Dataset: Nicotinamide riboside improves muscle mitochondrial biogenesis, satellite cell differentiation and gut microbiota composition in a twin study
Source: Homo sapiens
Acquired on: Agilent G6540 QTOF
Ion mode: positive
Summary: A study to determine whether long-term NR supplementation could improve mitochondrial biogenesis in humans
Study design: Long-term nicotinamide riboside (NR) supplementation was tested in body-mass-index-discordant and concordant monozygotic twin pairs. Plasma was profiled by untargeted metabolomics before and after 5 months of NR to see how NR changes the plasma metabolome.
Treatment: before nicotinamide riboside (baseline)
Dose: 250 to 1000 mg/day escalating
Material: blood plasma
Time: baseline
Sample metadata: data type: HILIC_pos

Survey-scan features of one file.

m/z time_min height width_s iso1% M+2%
111.055 6.67 4.8e2 21 - -
123.055 6.67 4.6e2 12 - -
123.085 6.68 1.3e3 16 - -
380.336 6.68 8.9e2 34 - -
156.113 6.68 4.6e2 7 - -
749.963 6.68 4.4e2 6 - -
395.358 6.69 7.2e2 20 - -
103.050 6.69 4.0e2 9 - -
56.049 6.69 3.9e2 4 - -
419.997 6.70 1.9e3 10 - -
512.415 6.70 9.3e2 41 - -
336.316 6.70 7.6e2 7 - -
226.177 6.70 6.1e2 6 - -
726.982 6.70 6.0e2 9 - -
398.978 6.71 7.8e2 17 - -
437.349 6.71 4.1e2 7 - -
453.398 6.71 4.0e2 10 - -
395.997 6.71 4.0e2 18 - -
476.947 6.71 4.0e2 15 - -
541.450 6.71 3.8e2 5 - -
174.125 6.71 3.8e2 10 - -
229.197 6.72 5.5e2 4 - -
382.379 6.73 1.2e3 15 - -
133.076 6.73 4.3e2 3 - -
658.507 6.74 6.2e2 15 - -
149.023 6.74 5.5e2 23 - -
189.087 6.74 5.5e2 4 - -
424.975 6.74 4.9e2 19 - -
595.045 6.74 4.2e2 2 - -
223.152 6.74 3.9e2 6 - -
171.150 6.74 3.8e2 4 - -
421.000 6.75 5.9e2 16 - -
155.081 6.75 4.3e2 4 - -
384.402 6.75 4.0e2 5 - -
162.112 6.76 6.7e2 12 - -
114.091 6.76 4.4e2 7 - -
251.183 6.76 4.4e2 5 - -
208.131 6.76 4.2e2 8 - -
402.979 6.76 4.0e2 7 - -
105.953 6.77 1.2e3 12 - -
394.165 6.77 1.1e3 2 - -
226.181 6.77 8.0e2 8 - -
364.340 6.78 8.1e2 16 - -
644.493 6.78 4.2e2 23 - -
688.521 6.78 4.1e2 13 - -
421.999 6.79 8.3e2 17 - -
157.132 6.79 4.3e2 8 - -
185.128 6.79 4.1e2 7 - -
185.056 6.80 8.7e2 2 - -
428.337 6.80 7.1e2 36 - -
452.396 6.81 1.0e3 4 - -
436.341 6.81 1.0e3 21 - -
146.081 6.81 6.2e2 8 - -
312.363 6.82 8.1e2 4 - -
212.145 6.82 4.8e2 9 - -
181.169 6.82 3.8e2 10 - -
103.955 6.83 2.2e3 107 - -
139.051 6.83 8.2e2 2 - -
223.988 6.83 6.3e2 9 - -
205.083 6.83 5.1e2 9 - -
325.202 6.83 5.0e2 17 - -
239.148 6.84 5.4e2 12 - -
272.230 6.84 4.7e2 3 - -
282.280 6.84 4.4e2 3 - -
333.299 6.84 4.3e2 19 - -
203.064 6.85 5.4e2 51 - -
111.091 6.85 4.3e2 10 - -
341.897 6.85 4.2e2 6 - -
382.926 6.85 3.9e2 15 - -
664.456 6.86 7.6e2 35 - -
167.013 6.86 6.6e2 13 - -
142.097 6.86 5.1e2 7 - -
400.976 6.86 4.5e2 13 - -
425.367 6.86 4.1e2 7 - -
384.398 6.87 6.4e2 6 - -
472.966 6.87 4.4e2 5 - -
485.994 6.88 6.5e2 5 - -
229.198 6.88 5.6e2 11 - -
150.112 6.88 4.4e2 7 - -
131.163 6.88 3.9e2 9 - -
468.966 6.89 1.4e3 5 - -
64.016 6.89 1.2e3 5 - -
436.343 6.89 9.4e2 6 38 -
556.441 6.89 7.7e2 20 - -
242.224 6.89 5.4e2 6 - -
707.491 6.89 4.3e2 59 - -
112.038 6.90 5.7e2 2 - -
285.299 6.90 4.7e2 5 - -
266.223 6.90 4.0e2 4 - -
125.986 6.91 7.2e2 7 - -
385.349 6.91 4.3e2 10 - -
134.045 6.92 8.5e2 2 - -
141.959 6.92 8.0e2 5 - -
384.403 6.92 4.6e2 6 - -
145.076 6.93 5.9e2 16 - -
453.395 6.93 5.0e2 6 - -
114.056 6.93 4.7e2 4 - -
213.196 6.93 4.6e2 6 - -
311.314 6.93 4.6e2 16 - -
565.566 6.93 4.3e2 15 - -
